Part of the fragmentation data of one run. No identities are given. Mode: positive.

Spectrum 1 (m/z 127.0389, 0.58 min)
84.936 (3)
84.960 (37)
102.970 (8)
108.044 (3)
109.022 (4)
127.039 (100)

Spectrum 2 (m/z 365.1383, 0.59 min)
112.038 (81)
117.065 (73)
181.052 (54)
186.881 (59)
189.114 (65)
203.117 (65)
228.091 (49)
236.097 (84)
260.053 (76)
261.981 (51)
268.986 (49)
277.099 (57)
283.053 (89)
298.112 (51)
305.122 (100)
337.148 (54)
345.941 (51)
346.138 (49)
347.118 (62)
354.889 (68)
363.217 (46)

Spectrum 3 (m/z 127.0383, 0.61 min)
81.038 (5)
84.957 (18)
85.961 (4)
102.971 (6)
113.964 (2)
116.972 (5)
127.039 (100)

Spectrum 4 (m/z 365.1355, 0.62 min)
86.097 (4)
99.117 (4)
140.071 (5)
162.967 (4)
175.079 (4)
176.013 (4)
200.975 (4)
206.161 (5)
212.109 (4)
222.107 (4)
233.092 (4)
263.033 (6)
275.156 (4)
281.213 (5)
283.099 (5)
285.103 (4)
332.705 (7)
337.205 (7)
346.134 (5)
363.076 (4)
363.176 (4)
365.137 (100)

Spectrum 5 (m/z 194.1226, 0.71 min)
105.028 (5)
107.010 (10)
124.076 (7)
135.045 (6)
140.028 (5)
143.982 (5)
144.997 (5)
150.090 (8)
150.932 (6)
166.033 (8)
170.971 (16)
171.990 (6)
174.090 (7)
183.019 (5)
194.119 (100)

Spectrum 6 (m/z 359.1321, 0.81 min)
83.086 (100)
84.089 (7)
85.091 (5)
101.117 (3)
154.027 (3)
163.076 (9)
163.108 (4)
164.078 (5)
171.966 (5)
180.073 (11)
183.000 (3)
198.080 (15)
224.029 (3)
240.055 (3)
261.039 (3)
263.887 (3)
317.713 (5)
349.696 (4)

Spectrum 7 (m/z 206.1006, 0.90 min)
115.054 (4)
118.064 (10)
130.065 (5)
132.082 (5)
142.066 (4)
144.082 (11)
146.060 (42)
159.095 (17)
170.059 (4)
188.072 (100)
189.075 (11)

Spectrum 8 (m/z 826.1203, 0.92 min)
188.073 (33)
203.053 (19)
205.096 (15)
207.985 (5)
285.960 (5)
312.908 (5)
353.053 (6)
381.288 (5)
409.829 (5)
513.170 (5)
540.011 (9)
550.501 (6)
560.564 (4)
573.009 (6)
577.573 (5)
621.814 (6)
622.028 (100)
623.036 (12)
644.003 (13)
650.452 (4)
715.152 (5)
792.070 (6)

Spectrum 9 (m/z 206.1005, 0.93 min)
118.065 (9)
143.073 (4)
144.081 (12)
146.061 (33)
159.092 (7)
170.060 (6)
188.071 (100)
189.073 (11)

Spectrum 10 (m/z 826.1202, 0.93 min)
146.062 (7)
188.070 (24)
205.099 (20)
244.922 (6)
351.958 (6)
361.012 (7)
381.138 (7)
387.914 (6)
391.884 (6)
413.962 (6)
431.422 (8)
462.424 (6)
475.998 (7)
484.843 (7)
540.009 (18)
621.550 (6)
621.959 (13)
622.030 (100)
623.027 (27)
624.038 (8)
644.015 (12)
708.441 (7)

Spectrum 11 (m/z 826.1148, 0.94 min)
188.071 (13)
205.096 (27)
206.097 (8)
214.962 (3)
331.968 (4)
396.974 (3)
475.992 (3)
477.994 (6)
481.581 (3)
517.726 (5)
532.529 (3)
540.002 (4)
541.007 (5)
588.951 (3)
592.095 (5)
609.029 (3)
621.915 (3)
622.026 (100)
623.027 (9)
652.021 (3)
698.237 (3)
747.053 (4)

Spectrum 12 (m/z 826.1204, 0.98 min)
146.059 (6)
188.070 (18)
189.081 (8)
205.098 (36)
206.095 (8)
224.040 (7)
243.941 (11)
247.935 (7)
364.929 (5)
385.944 (9)
392.983 (5)
413.984 (8)
457.972 (7)
540.018 (10)
540.934 (6)
547.885 (6)
618.036 (6)
621.940 (12)
622.034 (100)
623.029 (16)
633.152 (5)
684.988 (6)

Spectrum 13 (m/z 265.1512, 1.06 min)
81.039 (15)
105.032 (15)
122.035 (16)
123.961 (11)
137.061 (48)
145.022 (29)
177.055 (75)
178.052 (10)
179.067 (23)
181.015 (18)
189.002 (12)
198.028 (27)
199.093 (11)
215.031 (12)
231.125 (12)
250.144 (100)
251.146 (11)
263.010 (15)
265.151 (26)

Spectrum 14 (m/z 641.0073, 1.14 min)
202.032 (43)
217.036 (47)
232.945 (31)
338.096 (31)
339.083 (48)
346.978 (33)
349.932 (41)
358.958 (34)
386.082 (67)
424.071 (43)
451.993 (40)
456.968 (33)
478.006 (60)
498.086 (50)
528.019 (38)
538.896 (34)
544.937 (36)
559.900 (41)
563.923 (34)
602.013 (47)
604.655 (47)
641.006 (100)

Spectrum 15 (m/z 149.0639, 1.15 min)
84.960 (11)
98.018 (16)
99.003 (11)
105.033 (100)
122.021 (24)
127.013 (17)
128.015 (14)
130.085 (10)
132.000 (11)
132.102 (16)

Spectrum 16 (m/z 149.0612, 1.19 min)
77.038 (2)
98.955 (3)
99.004 (3)
102.055 (5)
105.034 (16)
116.967 (4)
122.017 (4)
130.084 (3)
136.031 (3)
146.049 (3)
149.059 (100)

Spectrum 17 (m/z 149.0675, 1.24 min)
104.009 (16)
105.032 (100)
110.006 (13)
122.017 (16)
134.094 (22)

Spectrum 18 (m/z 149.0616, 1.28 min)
78.095 (4)
103.000 (2)
105.000 (2)
105.033 (12)
107.024 (3)
108.990 (3)
120.021 (4)
121.023 (3)
122.018 (5)
128.158 (4)
130.010 (2)
130.087 (6)
149.060 (100)

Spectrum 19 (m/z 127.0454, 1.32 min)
81.071 (12)
84.960 (100)
88.993 (10)
97.030 (13)
108.045 (23)
109.032 (14)
115.025 (11)
120.985 (16)
125.028 (11)

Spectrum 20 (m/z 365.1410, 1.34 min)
147.029 (75)
172.021 (40)
177.020 (40)
184.994 (44)
187.116 (60)
221.133 (63)
234.127 (56)
256.890 (38)
275.157 (44)
291.085 (56)
291.983 (48)
316.247 (50)
318.366 (58)
321.006 (42)
330.080 (100)
335.067 (35)
337.165 (38)
337.202 (54)
357.237 (50)
362.943 (50)

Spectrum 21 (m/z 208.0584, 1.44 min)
77.040 (9)
84.960 (4)
105.010 (5)
125.986 (4)
143.948 (8)
144.038 (12)
149.063 (4)
152.072 (4)
162.054 (100)
163.056 (18)
167.034 (5)
184.967 (6)
190.054 (20)
197.010 (6)
198.013 (7)
208.059 (15)

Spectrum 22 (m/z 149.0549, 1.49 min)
105.033 (73)
119.015 (39)
120.049 (28)
121.966 (27)
122.018 (26)
127.002 (100)
130.012 (40)
140.933 (28)

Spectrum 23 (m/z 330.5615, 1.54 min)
144.046 (6)
149.060 (100)
150.065 (5)
162.053 (11)
174.092 (3)
190.052 (7)
195.969 (4)
199.074 (5)
205.006 (3)
207.021 (3)
208.013 (3)
208.062 (9)
220.027 (4)
229.054 (6)
230.050 (4)
233.052 (3)
238.035 (5)
281.997 (4)
282.031 (11)
295.179 (3)
309.011 (4)
319.904 (4)

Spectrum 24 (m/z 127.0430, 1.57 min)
84.959 (28)
97.013 (5)
102.970 (8)
108.046 (5)
109.029 (7)
127.039 (100)

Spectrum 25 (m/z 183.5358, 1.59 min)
88.955 (6)
97.970 (14)
113.962 (11)
131.950 (9)
131.974 (22)
134.957 (7)
136.994 (6)
137.090 (8)
141.962 (36)
153.026 (11)
159.941 (12)
159.965 (47)
160.952 (12)
161.972 (13)
162.004 (6)
162.030 (100)
162.058 (12)
163.864 (9)
171.035 (14)
173.009 (8)
175.966 (6)
177.981 (10)

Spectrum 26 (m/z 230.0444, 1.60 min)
84.962 (6)
105.032 (13)
119.038 (9)
125.137 (8)
148.089 (7)
175.111 (5)
176.978 (4)
195.024 (6)
214.154 (5)
230.042 (100)

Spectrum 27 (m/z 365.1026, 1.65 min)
81.071 (100)
150.075 (50)
151.097 (52)
217.077 (50)
236.022 (60)
247.967 (57)
256.943 (45)
258.932 (45)
281.137 (57)
293.078 (48)
301.984 (92)
302.039 (57)
310.846 (62)
317.178 (55)
317.965 (50)
357.223 (98)

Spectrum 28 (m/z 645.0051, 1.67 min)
128.035 (27)
149.063 (42)
180.032 (27)
247.085 (28)
268.127 (52)
281.084 (24)
322.842 (26)
342.969 (20)
349.027 (23)
376.927 (38)
382.918 (24)
415.945 (34)
432.411 (30)
435.886 (20)
451.028 (21)
460.914 (27)
490.206 (42)
500.656 (21)
528.813 (22)
556.755 (26)
609.035 (21)
645.014 (100)

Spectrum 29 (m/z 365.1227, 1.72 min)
122.995 (79)
140.072 (74)
146.023 (82)
149.076 (71)
177.011 (68)
203.068 (47)
214.918 (76)
233.103 (47)
246.079 (87)
260.885 (61)
269.064 (79)
275.042 (47)
278.031 (71)
282.017 (97)
284.988 (66)
309.005 (55)
322.913 (53)
323.731 (68)
327.994 (61)
331.229 (100)
349.405 (61)

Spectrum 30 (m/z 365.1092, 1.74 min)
126.083 (62)
166.973 (78)
200.012 (100)
205.050 (62)
224.080 (62)
252.906 (75)
265.016 (81)
267.034 (87)
270.881 (50)
277.092 (84)
299.136 (94)
301.051 (72)
309.211 (81)
311.001 (75)
320.161 (53)
337.202 (56)
339.211 (53)
349.922 (62)
354.950 (56)

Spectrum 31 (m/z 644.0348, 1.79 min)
197.014 (39)
206.976 (41)
215.105 (32)
237.903 (33)
276.890 (35)
281.097 (36)
291.003 (33)
404.940 (33)
445.234 (35)
448.941 (43)
465.100 (38)
475.039 (38)
489.016 (55)
513.873 (41)
514.959 (41)
525.916 (51)
527.910 (46)
538.009 (35)
622.816 (33)
633.280 (36)
641.000 (100)
641.289 (38)

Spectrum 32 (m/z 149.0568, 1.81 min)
89.009 (6)
103.053 (4)
105.033 (23)
106.031 (6)
116.964 (4)
131.985 (4)
132.006 (12)
149.059 (100)

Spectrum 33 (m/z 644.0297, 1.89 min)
115.037 (43)
135.042 (67)
204.135 (61)
225.986 (49)
241.889 (100)
244.138 (49)
320.020 (51)
325.198 (94)
356.129 (78)
429.996 (61)
433.962 (55)
450.263 (61)
456.903 (47)
515.066 (53)
524.974 (55)
534.417 (63)
542.704 (53)
543.113 (61)
600.003 (61)
600.203 (49)
602.027 (86)
641.517 (51)

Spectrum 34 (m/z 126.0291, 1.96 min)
83.045 (13)
84.046 (16)
84.961 (100)
102.971 (30)
126.027 (8)

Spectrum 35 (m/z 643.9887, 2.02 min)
135.007 (56)
136.057 (78)
218.031 (61)
247.976 (58)
290.012 (53)
319.947 (53)
328.125 (58)
381.080 (67)
388.906 (58)
402.912 (67)
420.124 (53)
467.143 (53)
496.835 (67)
496.891 (78)
579.203 (72)
599.153 (86)
603.869 (56)
622.268 (64)
624.182 (69)
625.998 (69)
640.812 (100)
641.393 (69)

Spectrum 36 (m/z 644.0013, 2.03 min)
149.043 (6)
201.007 (6)
246.990 (5)
314.969 (6)
329.165 (8)
337.098 (10)
342.877 (6)
357.988 (5)
365.008 (6)
399.908 (6)
465.527 (6)
466.899 (6)
513.110 (6)
540.621 (6)
546.000 (6)
557.514 (11)
561.961 (7)
566.255 (6)
582.015 (6)
599.008 (6)
602.040 (6)
644.011 (100)

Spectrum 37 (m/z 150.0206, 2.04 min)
104.007 (37)
105.032 (100)
106.037 (30)
132.007 (63)

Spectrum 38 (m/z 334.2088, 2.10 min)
98.977 (4)
105.004 (4)
105.035 (6)
116.068 (4)
128.072 (4)
147.037 (7)
149.060 (100)
150.062 (6)
158.972 (4)
167.032 (4)
188.111 (4)
204.099 (19)
213.155 (4)
226.134 (4)
248.031 (5)
250.944 (4)
288.134 (4)
291.032 (4)
302.210 (4)
307.059 (4)
317.184 (4)
318.197 (4)

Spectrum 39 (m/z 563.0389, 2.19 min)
156.011 (8)
164.068 (8)
170.960 (9)
257.040 (12)
270.995 (8)
273.026 (10)
293.013 (100)
293.221 (13)
295.007 (13)
295.109 (13)
305.087 (9)
311.021 (22)
312.029 (9)
337.106 (16)
341.229 (8)
357.945 (14)
372.988 (14)
435.509 (11)
474.497 (8)
500.225 (8)
552.308 (8)
561.250 (12)

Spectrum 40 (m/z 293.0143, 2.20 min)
116.028 (10)
123.047 (10)
135.127 (11)
139.037 (8)
146.063 (8)
156.008 (6)
163.027 (8)
165.057 (8)
217.973 (10)
228.285 (9)
232.148 (13)
232.843 (6)
233.164 (16)
241.046 (19)
242.038 (9)
248.078 (7)
250.059 (10)
250.091 (7)
255.088 (11)
261.027 (14)
290.016 (10)
293.017 (100)

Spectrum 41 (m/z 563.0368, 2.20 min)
138.061 (8)
156.014 (14)
163.066 (8)
181.068 (7)
186.082 (8)
187.009 (8)
208.077 (12)
217.970 (10)
225.141 (8)
272.997 (11)
290.013 (8)
293.013 (100)
294.029 (29)
295.020 (18)
311.020 (8)
363.014 (31)
364.004 (8)
365.017 (8)
407.143 (9)
431.000 (8)
431.219 (9)
493.991 (8)

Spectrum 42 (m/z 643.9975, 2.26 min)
158.978 (55)
213.124 (87)
231.960 (83)
258.144 (68)
279.040 (62)
331.158 (96)
353.972 (68)
383.091 (64)
385.999 (100)
401.946 (66)
421.986 (57)
427.077 (66)
435.130 (60)
442.014 (79)
494.818 (74)
531.526 (100)
540.037 (57)
553.538 (64)
603.811 (79)
609.301 (92)
640.995 (83)
642.322 (77)

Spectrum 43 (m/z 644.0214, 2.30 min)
105.018 (8)
187.076 (7)
263.098 (6)
329.111 (8)
331.164 (6)
332.170 (12)
356.071 (6)
368.967 (6)
398.320 (8)
407.396 (7)
433.074 (7)
453.093 (6)
463.250 (7)
464.470 (6)
467.754 (6)
499.214 (6)
515.777 (8)
540.071 (7)
554.020 (6)
641.005 (7)
641.312 (6)
644.013 (100)

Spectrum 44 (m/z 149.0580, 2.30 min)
104.008 (4)
105.031 (27)
107.086 (6)
116.005 (7)
122.023 (5)
124.023 (6)
130.010 (7)
149.059 (100)

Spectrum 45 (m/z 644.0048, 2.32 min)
149.062 (10)
196.106 (7)
233.009 (7)
245.937 (8)
305.037 (8)
331.001 (7)
367.022 (11)
373.958 (7)
386.189 (8)
389.099 (9)
428.092 (8)
471.101 (7)
496.123 (11)
507.516 (9)
510.538 (9)
582.422 (8)
602.017 (9)
617.966 (10)
622.012 (8)
623.325 (8)
640.999 (8)
644.007 (100)

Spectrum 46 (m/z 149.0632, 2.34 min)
105.033 (21)
106.041 (3)
130.085 (6)
132.002 (4)
132.105 (3)
139.019 (4)
142.987 (5)
149.061 (100)

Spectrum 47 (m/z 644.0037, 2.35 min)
149.050 (8)
174.095 (7)
205.047 (8)
217.022 (8)
253.921 (8)
321.217 (9)
329.157 (9)
331.147 (9)
337.176 (10)
351.005 (8)
370.065 (8)
372.097 (8)
375.078 (8)
421.818 (11)
459.423 (8)
483.170 (8)
498.226 (10)
547.249 (12)
584.444 (10)
633.723 (9)
642.337 (8)
644.013 (100)

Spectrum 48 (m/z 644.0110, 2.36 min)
149.063 (13)
177.997 (9)
201.942 (10)
314.997 (11)
327.151 (11)
331.188 (9)
357.235 (10)
431.206 (10)
436.004 (9)
447.280 (9)
451.095 (10)
451.392 (9)
463.391 (14)
484.217 (9)
492.504 (9)
518.384 (9)
557.219 (12)
562.603 (9)
568.294 (10)
574.609 (18)
641.008 (20)
644.011 (100)

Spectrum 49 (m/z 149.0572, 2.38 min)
79.057 (3)
81.034 (2)
84.960 (3)
88.018 (3)
91.053 (2)
95.053 (2)
97.989 (3)
105.031 (13)
121.067 (4)
126.962 (2)
130.090 (5)
131.092 (5)
135.044 (3)
140.144 (4)
149.060 (100)

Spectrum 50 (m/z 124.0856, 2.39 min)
80.054 (9)
84.047 (8)
84.961 (11)
112.020 (8)
124.086 (100)

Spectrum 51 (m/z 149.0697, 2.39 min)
98.999 (20)
105.033 (100)
107.045 (19)
121.027 (16)
121.064 (19)
125.003 (21)
132.003 (34)
138.097 (23)
144.969 (14)
147.034 (32)

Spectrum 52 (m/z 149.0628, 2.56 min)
87.042 (6)
105.034 (24)
106.037 (4)
131.089 (4)
133.082 (3)
135.045 (5)
149.059 (100)

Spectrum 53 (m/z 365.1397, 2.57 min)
81.070 (6)
98.060 (8)
125.093 (5)
147.117 (11)
171.145 (5)
185.053 (7)
188.070 (5)
203.029 (9)
225.942 (6)
233.102 (5)
233.974 (11)
243.162 (5)
247.145 (6)
275.101 (6)
285.187 (5)
291.017 (7)
301.842 (6)
317.192 (6)
323.659 (8)
356.993 (7)
362.051 (6)
365.138 (100)

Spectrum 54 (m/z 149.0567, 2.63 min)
76.072 (6)
77.038 (4)
88.077 (6)
98.979 (8)
105.034 (15)
128.014 (6)
149.059 (100)

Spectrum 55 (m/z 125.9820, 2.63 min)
84.077 (12)
84.960 (100)
111.926 (18)

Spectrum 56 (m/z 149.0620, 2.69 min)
105.031 (25)
113.012 (4)
147.045 (3)
149.060 (100)

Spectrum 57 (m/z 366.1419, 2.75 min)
86.097 (30)
120.074 (36)
174.031 (35)
177.052 (32)
178.934 (26)
199.146 (43)
209.047 (27)
216.015 (35)
228.052 (45)
243.089 (36)
245.068 (31)
248.163 (32)
263.079 (32)
265.045 (36)
293.099 (43)
304.963 (32)
304.987 (34)
327.158 (28)
347.093 (34)
364.181 (31)
364.212 (45)
366.139 (100)

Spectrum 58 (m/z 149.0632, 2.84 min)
86.016 (3)
105.034 (24)
106.038 (5)
125.139 (4)
128.018 (3)
137.007 (5)
149.060 (100)

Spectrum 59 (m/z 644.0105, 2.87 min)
191.098 (13)
254.026 (8)
289.065 (8)
297.796 (9)
311.080 (8)
311.950 (8)
336.956 (8)
399.086 (9)
435.250 (8)
440.935 (9)
505.985 (13)
539.857 (9)
553.584 (9)
565.304 (8)
591.604 (8)
602.031 (8)
608.925 (13)
614.029 (8)
619.011 (8)
641.004 (16)
641.794 (9)
644.009 (100)

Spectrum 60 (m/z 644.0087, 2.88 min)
168.981 (7)
175.020 (6)
194.036 (6)
198.127 (6)
279.030 (8)
308.363 (13)
311.033 (8)
329.081 (6)
359.400 (8)
427.002 (6)
442.751 (8)
488.966 (7)
491.963 (8)
504.732 (8)
516.238 (6)
527.060 (6)
532.972 (7)
583.299 (7)
602.024 (8)
625.300 (6)
641.020 (11)
644.014 (100)

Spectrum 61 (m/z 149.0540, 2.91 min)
102.990 (24)
105.035 (100)
110.014 (33)
126.057 (51)
126.970 (29)
126.990 (34)
130.001 (24)
132.005 (23)
132.102 (24)
139.038 (26)
146.997 (20)

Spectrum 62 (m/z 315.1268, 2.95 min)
105.034 (13)
149.060 (100)
150.064 (21)
296.165 (3)

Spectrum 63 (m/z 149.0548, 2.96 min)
78.998 (37)
105.030 (100)
130.089 (23)
132.003 (38)

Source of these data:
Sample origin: Homo sapiens
Instrument: impact
Extract: ethanol-water (9:1)
Clinical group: healthy
Time: day 18
Method: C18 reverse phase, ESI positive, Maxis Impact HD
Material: feces
Dataset: Malawi Legume Study
